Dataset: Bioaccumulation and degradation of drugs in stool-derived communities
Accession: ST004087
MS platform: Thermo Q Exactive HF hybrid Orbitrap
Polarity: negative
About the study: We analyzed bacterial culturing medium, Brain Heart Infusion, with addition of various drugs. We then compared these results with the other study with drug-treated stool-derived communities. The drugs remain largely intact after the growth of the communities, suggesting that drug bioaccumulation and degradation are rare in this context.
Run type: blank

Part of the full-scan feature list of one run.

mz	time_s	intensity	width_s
199.7523	133	1.2e5	2
70.9451	133	1.1e5	2
90.9866	133	9.7e4	8
301.8630	133	9.6e4	2
199.8586	133	8.7e4	2
72.9422	133	8.7e4	2
128.0708	133	5.3e4	5
318.8303	133	5.2e4	4
184.8761	133	4.9e4	6
288.7120	134	1.9e5	2
261.8924	134	1.8e5	3
125.8721	134	1.5e5	3
221.9025	134	1.5e5	3
128.9983	134	1.3e5	3
150.8860	134	1.3e5	2
179.8400	134	1.2e5	2
222.8420	134	1.1e5	4
217.8653	134	1.1e5	2
160.2697	134	1.0e5	3
96.9212	134	9.8e4	2
220.7974	134	8.1e4	2
162.2559	134	7.8e4	3
224.8390	134	7.7e4	3
130.9955	134	7.6e4	2
64.4553	134	7.1e4	2
333.8384	134	6.3e4	2
223.8999	134	6.2e4	2
223.0286	134	6.1e4	2
80.9739	134	5.8e4	6
123.0080	134	5.4e4	19
132.9456	134	4.9e4	2
203.7988	134	1.8e5	2
346.6706	134	1.8e5	2
159.8447	134	1.8e5	2
199.8555	134	1.6e5	2
306.7724	134	1.4e5	4
88.0395	134	1.4e5	38
290.7093	134	1.4e5	2
215.8682	134	1.2e5	2
286.7150	134	1.2e5	2
348.6677	134	1.2e5	2
218.8004	134	1.2e5	2
344.6736	134	1.1e5	2
263.8894	134	1.1e5	3
127.8693	134	9.2e4	3
119.9462	134	9.1e4	7
63.9554	134	8.6e4	2
186.8651	134	8.4e4	12
152.8830	134	7.4e4	2
213.8794	134	6.9e4	3
299.9190	134	6.2e4	2
234.1577	134	4.2e4	6
265.8510	134	1.8e5	4
296.7437	134	1.3e5	3
298.7407	134	1.3e5	3
114.0552	134	4.6e4	12
150.0013	134	4.6e4	7
121.9433	134	3.9e4	4
117.0742	134	3.7e4	7
308.7694	135	1.7e5	2
267.8481	135	1.2e5	4
319.8271	135	1.0e5	5
110.0239	135	3.5e4	2
366.7835	135	1.7e5	3
174.8642	135	1.7e5	3
320.7783	135	1.6e5	2
92.9191	135	1.4e5	12
242.8523	135	1.3e5	2
265.8774	135	1.2e5	3
124.0396	135	1.2e5	23
368.7811	135	1.1e5	3
322.7753	135	1.1e5	3
130.8743	135	9.5e4	3
168.8748	135	8.5e4	6
145.9410	135	7.2e4	11
316.8012	135	7.1e4	5
159.8781	135	6.4e4	2
159.0068	135	6.0e4	4
183.8478	135	5.9e4	3
189.9050	135	5.3e4	2
230.8819	136	1.8e5	5
248.8871	136	1.7e5	3
398.7945	136	1.4e5	2
220.8530	136	1.1e5	10
130.9566	136	8.9e4	11
216.8767	136	7.2e4	3
316.8744	136	5.6e4	2
122.8933	136	5.4e4	3
375.8446	136	5.4e4	3
136.0397	136	3.1e4	10
222.8498	136	8.4e4	11
232.8786	136	7.9e4	5
199.8865	136	7.3e4	8
124.8849	136	5.5e4	4
212.9157	136	5.4e4	2
248.9603	136	3.5e4	5
139.0142	136	3.3e4	11
135.9702	137	1.3e5	13
127.0004	137	7.5e4	13
72.9922	137	6.6e4	14
